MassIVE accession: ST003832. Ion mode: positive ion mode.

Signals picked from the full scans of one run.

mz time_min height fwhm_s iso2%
158.068 6.07 1.4e6 27 -
156.072 6.10 3.3e7 25 -
203.103 6.10 2.3e6 19 -
109.063 6.10 1.3e6 24 -
102.055 6.17 6.6e6 25 -
100.112 6.17 9.9e5 119 -
166.086 6.20 3.4e6 47 -
176.114 6.22 4.6e6 61 -
129.105 6.22 1.8e6 61 -
120.081 6.25 1.0e6 58 -
86.096 6.30 1.4e6 39 -
220.118 6.30 1.3e6 33 -
104.071 6.30 6.9e5 9 -
152.057 6.50 1.7e6 12 -
166.086 6.55 2.2e6 14 -
178.123 6.57 5.8e5 27 -
102.055 6.60 1.7e6 12 -
132.102 6.62 5.7e6 24 -
307.113 6.70 1.5e6 27 2
401.049 6.70 1.2e6 59 -
232.043 6.70 1.0e6 61 -
124.100 6.70 9.6e5 6 -
191.066 6.70 5.4e5 63 -
173.056 6.72 6.9e5 23 -
124.100 6.82 3.9e6 8 -
120.066 6.82 2.4e6 6 -
118.086 6.87 6.7e6 18 -
234.097 6.87 5.4e5 18 -
77.091 6.90 1.1e6 11 -
72.081 6.90 5.9e5 17 -
122.084 6.92 3.3e6 6 -
100.112 6.97 5.4e5 25 -
230.186 7.00 3.1e6 10 -
88.112 7.05 9.2e5 15 -
117.074 7.07 5.8e6 15 -
165.051 7.10 1.1e6 27 14
116.066 7.10 7.0e5 16 -
116.067 7.10 6.7e5 19 -
526.157 7.10 6.0e5 19 -
424.144 7.12 5.5e5 15 -
170.129 7.15 8.7e5 10 -
241.154 7.15 6.0e5 21 -
594.145 7.15 5.7e5 12 -
116.071 7.17 1.1e8 15 -
687.225 7.17 2.1e6 9 -
494.131 7.17 1.3e6 15 -
479.081 7.17 1.2e6 15 6
121.081 7.17 6.2e5 21 -
122.084 7.20 1.6e7 21 -
474.126 7.20 4.7e6 12 4
456.115 7.20 3.9e6 12 5
554.152 7.20 3.0e6 9 4
572.162 7.20 1.9e6 10 -
473.129 7.20 1.1e6 13 -
438.104 7.20 9.4e5 10 -
189.087 7.20 8.6e5 9 -
75.076 7.20 7.8e5 21 -
553.154 7.20 5.7e5 12 -
304.150 7.20 5.4e5 9 -
693.239 7.20 5.3e5 9 -
117.074 7.22 6.6e6 15 -
396.094 7.22 3.4e6 70 3
70.065 7.22 2.4e6 18 -
511.158 7.22 1.4e6 10 -
455.118 7.22 9.7e5 10 -
395.097 7.22 8.9e5 73 -
144.982 7.22 8.7e5 6 -
282.083 7.22 7.3e5 9 -
116.066 7.22 7.0e5 19 -
261.144 7.22 6.9e5 13 -
139.050 7.22 6.8e5 9 -
462.124 7.25 2.2e6 9 4
134.061 7.25 1.5e6 9 -
127.050 7.25 8.4e5 10 -
347.060 7.25 8.0e5 10 -
207.062 7.25 5.5e5 10 -
414.104 7.25 5.2e5 22 -
364.087 7.27 1.5e6 9 -
540.137 7.27 6.8e5 12 -
247.092 7.32 1.2e6 15 -
145.100 7.32 1.0e6 4 -
442.099 7.35 1.0e7 25 4
441.103 7.35 2.4e6 24 -
144.982 7.37 9.9e5 51 -
423.092 7.40 6.8e5 43 -
192.108 7.42 2.0e7 15 -
182.081 7.42 1.8e7 13 -
165.055 7.42 4.1e6 13 -
174.085 7.42 3.6e6 15 -
136.076 7.42 3.6e6 13 -
145.100 7.42 3.4e6 13 -
424.089 7.42 2.8e6 45 -
191.105 7.42 1.5e6 13 -
447.055 7.42 1.3e6 43 -
130.068 7.42 1.0e6 13 -
606.147 7.42 8.1e5 12 -
616.173 7.42 8.1e5 13 7
188.101 7.42 7.4e5 13 -
123.044 7.42 6.8e5 13 -
378.139 7.45 4.3e6 19 3
262.092 7.45 6.6e5 18 -
321.129 7.45 6.1e5 19 -
384.152 7.45 5.9e5 19 -
156.075 7.45 5.2e5 10 -
454.177 7.47 1.6e6 12 -
444.149 7.47 1.6e6 12 -
127.076 7.47 5.7e5 12 -
245.065 7.50 3.4e6 21 -
263.076 7.52 1.4e7 21 2
89.034 7.57 4.5e6 6 -
206.102 7.57 1.7e6 16 10
104.071 7.57 6.3e5 34 -
285.058 7.57 5.6e5 21 -
89.034 7.65 7.1e6 12 1
162.113 7.67 6.4e6 15 -
230.027 7.67 1.7e6 27 -
351.103 7.67 6.1e5 13 -
89.035 7.70 7.0e6 6 1
225.072 7.70 2.2e6 25 -
146.118 7.70 1.9e6 14 -
441.115 7.70 5.5e5 40 -
459.126 7.72 6.7e5 37 -
464.081 7.85 7.8e5 37 -
122.084 7.87 4.5e6 28 -
207.061 7.90 7.9e5 16 -
70.065 7.95 6.2e5 6 -
173.092 7.97 8.8e5 16 -
104.071 8.00 7.5e5 12 -
166.053 8.05 3.3e7 16 4
149.027 8.05 1.8e6 15 6
117.074 8.05 1.3e6 12 -
172.067 8.07 3.9e7 15 -
154.044 8.07 3.0e6 15 -
171.064 8.09 1.8e6 16 -
174.063 8.09 1.7e6 15 -
810.132 8.09 5.8e5 15 -
203.066 8.19 1.2e7 16 1
247.128 8.19 8.2e5 15 -
171.051 8.19 7.7e5 12 -
354.102 8.22 2.4e6 22 -
89.034 8.22 1.6e6 15 -
296.097 8.24 5.2e5 22 -
204.087 8.29 1.1e6 13 -
269.039 8.29 9.7e5 18 -
178.071 8.29 7.6e5 12 -
247.057 8.32 1.1e7 10 2
314.053 8.32 1.3e6 10 -
173.021 8.32 5.5e5 12 -
298.093 8.34 9.0e6 15 2
297.097 8.34 2.3e6 15 -
171.113 8.34 1.8e6 70 -
390.096 8.34 8.4e5 15 -
281.067 8.34 5.9e5 15 -
303.049 8.41 2.2e6 21 -
319.022 8.41 5.7e5 19 -
302.052 8.41 5.6e5 21 -
349.076 8.44 1.0e6 15 -
252.144 8.44 6.6e5 13 -
89.034 8.46 2.4e6 16 -
214.032 8.46 2.0e6 18 -
173.056 8.46 7.4e5 29 -
195.061 8.46 5.9e5 25 -
166.071 8.49 8.5e5 19 -
233.077 8.49 7.0e5 80 -
232.043 8.51 6.9e6 10 1
191.066 8.51 1.7e6 26 -
104.071 8.51 1.5e6 19 -
308.078 8.51 1.3e6 9 -
148.060 8.51 1.2e6 22 -
313.033 8.51 6.5e5 9 -
144.029 8.51 6.0e5 25 -
275.134 8.51 5.9e5 15 -
239.139 8.51 5.5e5 26 -
212.095 8.54 3.0e7 26 4
174.040 8.54 1.9e7 12 1
192.050 8.54 1.3e7 12 1
713.065 8.54 4.7e6 10 77
209.077 8.54 4.3e6 12 -
210.061 8.54 4.2e6 12 -
711.068 8.54 3.8e6 10 -
74.060 8.54 2.6e6 6 -
717.060 8.54 2.1e6 10 41
709.071 8.54 1.9e6 10 -
338.049 8.54 1.7e6 10 -
190.035 8.54 1.6e6 26 5
208.045 8.54 1.5e6 25 -
340.046 8.54 1.4e6 10 -
291.051 8.54 1.4e6 9 -
146.045 8.54 1.3e6 12 -
247.092 8.54 1.3e6 10 -
156.029 8.54 1.2e6 12 -
336.053 8.54 9.8e5 12 -
444.056 8.54 7.4e5 12 -
147.029 8.54 6.6e5 7 -
215.066 8.54 5.6e5 12 -
448.050 8.54 5.6e5 12 -
342.043 8.54 5.3e5 10 -
120.066 8.56 3.6e7 10 1
104.107 8.56 1.1e7 9 -
102.055 8.56 5.1e6 9 -
410.073 8.56 1.5e6 18 -
446.053 8.56 7.8e5 12 -
499.056 8.56 5.8e5 12 -
270.148 8.56 5.6e5 35 -
280.102 8.56 5.6e5 12 -
497.059 8.56 5.4e5 9 -
125.076 8.59 1.3e7 10 -
107.065 8.59 1.3e6 10 -
78.067 8.59 1.2e6 10 -
311.108 8.59 8.7e5 10 -
132.059 8.59 5.2e5 18 -
165.088 8.61 1.8e7 16 -
156.077 8.61 1.4e7 15 1
86.060 8.61 2.3e6 12 -
118.079 8.61 1.3e6 9 -
164.085 8.61 7.2e5 15 -
110.071 8.61 5.2e5 15 -
132.066 8.63 1.1e8 19 1
265.111 8.63 9.7e5 37 -
114.055 8.63 6.3e5 18 -
104.107 8.68 1.4e7 12 -
132.076 8.71 3.3e6 13 23
90.055 8.71 1.1e6 7 -
86.060 8.73 2.0e6 13 -
94.062 8.73 1.2e6 7 -
310.112 8.73 5.3e5 18 -
129.066 8.76 9.7e5 6 -
258.109 8.78 1.4e8 19 1
280.091 8.78 1.1e6 15 -
184.073 8.78 5.7e5 21 -
441.162 8.81 1.9e7 15 3
90.055 8.81 2.2e6 7 -
251.123 8.81 1.1e6 15 -
125.000 8.81 7.2e5 13 -
147.076 8.86 6.5e5 4 -
333.086 8.88 1.0e6 18 -
154.056 8.88 5.6e5 12 -
380.111 8.91 8.6e5 12 -
666.131 8.91 7.7e5 12 -
146.092 8.93 1.2e6 6 -
84.044 8.93 1.0e6 4 -
146.092 9.00 1.5e6 10 -
101.071 9.05 2.5e6 7 -
169.058 9.08 2.8e6 13 -
130.044 9.08 1.5e6 23 -
170.058 9.08 7.8e5 19 -
293.145 9.08 6.1e5 13 -
147.070 9.10 1.8e6 4 -
348.069 9.10 1.5e6 16 -
147.030 9.13 1.1e6 15 -
147.125 9.13 9.6e5 7 -
147.066 9.15 6.9e5 9 -
477.163 9.15 5.1e5 7 -
130.050 9.18 4.6e8 18 1
131.053 9.18 2.8e7 18 -
84.044 9.18 1.8e7 12 -
507.126 9.18 7.0e5 10 -
147.076 9.20 4.4e8 16 1
664.115 9.20 7.3e6 15 5
101.071 9.20 6.1e6 15 -
148.073 9.20 3.5e6 16 -
102.055 9.20 1.1e6 15 -
171.076 9.22 1.5e7 20 -
131.118 9.22 3.6e6 10 -
130.054 9.22 2.4e6 15 -
130.089 9.22 1.7e6 13 -
130.056 9.22 1.5e6 18 -
83.060 9.22 5.9e5 188 -
147.071 9.25 3.2e6 16 -
147.071 9.25 1.9e6 10 -
87.055 9.27 3.8e6 6 -
155.043 9.27 6.2e5 12 -
130.058 9.30 7.5e5 20 -
493.110 9.32 1.8e6 13 -
133.055 9.32 5.5e5 6 -
74.023 9.35 7.4e5 9 -
133.061 9.37 8.0e7 13 1
87.055 9.37 5.4e6 9 -
131.118 9.37 4.9e6 19 -
134.064 9.37 4.0e6 13 -
116.034 9.37 2.6e6 10 -
141.018 9.37 2.0e6 9 -
114.091 9.37 7.1e5 28 -
144.982 9.37 5.4e5 26 -
104.071 9.39 4.2e6 15 -
90.055 9.39 8.2e5 16 -
134.058 9.39 6.9e5 13 -
368.081 9.39 6.1e5 15 -
416.067 9.39 5.7e5 22 -
423.110 9.42 5.0e6 13 5
194.066 9.42 1.7e6 16 -
174.040 9.42 1.1e6 17 -
377.087 9.42 1.1e6 16 -
95.013 9.42 9.6e5 12 -
255.016 9.42 7.5e5 16 -
86.060 9.42 6.8e5 13 -
87.044 9.42 6.5e5 13 -
743.089 9.42 6.3e5 13 -
233.076 9.42 5.2e5 16 -
177.039 9.44 1.3e7 13 2
361.056 9.44 9.2e6 15 3
383.038 9.44 6.9e6 12 3
378.083 9.44 4.5e6 16 3
199.021 9.44 2.5e6 10 -
360.060 9.44 2.2e6 15 -
382.042 9.44 1.6e6 15 -
192.050 9.44 1.6e6 16 -
129.018 9.44 1.6e6 13 -
120.066 9.44 9.7e5 19 -
210.061 9.44 9.0e5 12 -
394.078 9.44 8.0e5 19 -
232.042 9.44 7.2e5 13 -
276.998 9.44 6.9e5 16 -
237.006 9.44 6.4e5 17 -
191.066 9.44 6.1e5 12 -
551.073 9.44 6.1e5 19 -
106.050 9.47 1.3e7 4 -
166.071 9.47 9.2e5 13 -
399.012 9.47 7.5e5 15 10
172.072 9.47 5.6e5 10 -
224.076 9.49 3.3e6 10 -
375.040 9.49 6.6e5 23 -
162.076 9.52 4.8e6 12 -
76.039 9.52 3.6e6 7 -
88.039 9.52 1.8e6 7 -
190.071 9.52 8.7e5 10 -
436.088 9.52 7.3e5 7 -
181.083 9.52 7.1e5 12 -
110.057 9.54 4.0e6 4 -
216.063 9.54 2.2e6 13 -
308.090 9.54 2.2e6 10 3
180.087 9.54 1.6e6 13 -
466.099 9.54 1.2e6 7 -
144.066 9.54 5.7e5 13 -
508.110 9.56 1.7e6 6 -
148.053 9.56 9.5e5 15 -
84.044 9.59 1.2e7 7 -
399.144 9.59 7.9e6 13 4
252.107 9.59 8.3e5 10 -
148.060 9.61 2.0e8 9 -
102.055 9.61 8.5e6 16 -
131.053 9.61 6.2e6 15 -
154.074 9.61 3.1e6 19 -
131.034 9.61 1.1e6 19 -
136.064 9.61 5.9e5 18 -
206.055 9.64 3.3e6 28 -
98.984 9.64 7.2e5 6 -
148.109 9.66 6.9e5 13 -
104.107 9.66 6.4e5 10 -
222.029 9.66 5.2e5 25 -
148.054 9.69 1.6e6 18 -
148.013 9.69 8.6e5 16 -
149.064 9.71 1.2e7 19 1
84.044 9.71 1.0e7 12 -
125.000 9.71 3.1e6 16 -
185.071 9.71 2.5e6 16 -
148.055 9.71 1.1e6 19 -
86.096 9.71 7.8e5 12 -
184.073 9.74 6.8e8 18 1
367.139 9.74 6.7e7 16 2
150.065 9.74 2.1e6 21 -
98.984 9.74 1.5e6 10 -
550.205 9.74 1.4e6 13 -
389.121 9.76 1.7e6 19 -
148.107 9.76 7.5e5 22 -
427.106 9.78 1.2e6 16 -
242.126 9.78 8.7e5 18 -
102.055 9.81 8.6e6 13 -
104.107 9.81 9.8e5 9 -
161.129 9.81 5.7e5 15 -
184.089 9.81 5.3e5 18 -
134.045 9.83 2.1e6 6 -
184.006 9.86 1.2e6 10 -
395.160 9.88 7.1e5 28 -
88.039 9.91 5.4e5 15 -
134.045 9.93 5.3e6 12 -
139.055 9.93 8.3e5 13 -
262.050 9.96 7.1e6 40 -
414.104 9.96 6.2e5 21 -
173.021 10.03 1.0e6 12 -
181.083 10.08 3.2e6 15 -
172.072 10.08 2.8e6 15 -
147.076 10.10 7.5e6 37 -
428.036 10.10 3.0e6 16 -
84.044 10.10 1.6e6 13 -
166.071 10.15 1.9e7 21 1
131.118 10.23 2.2e6 16 -
205.082 10.23 5.7e5 15 -
245.113 10.25 1.6e6 13 -
184.066 10.25 8.5e5 19 -
265.102 10.25 5.6e5 49 -
608.088 10.28 5.3e6 13 5
104.107 10.28 1.2e6 27 -
138.055 10.28 1.1e6 12 -
204.086 10.30 3.0e6 13 -
630.069 10.30 8.0e5 18 -
625.114 10.30 7.1e5 13 9
102.055 10.33 1.0e6 10 -
84.044 10.35 1.3e6 9 -
141.041 10.35 7.7e5 16 -
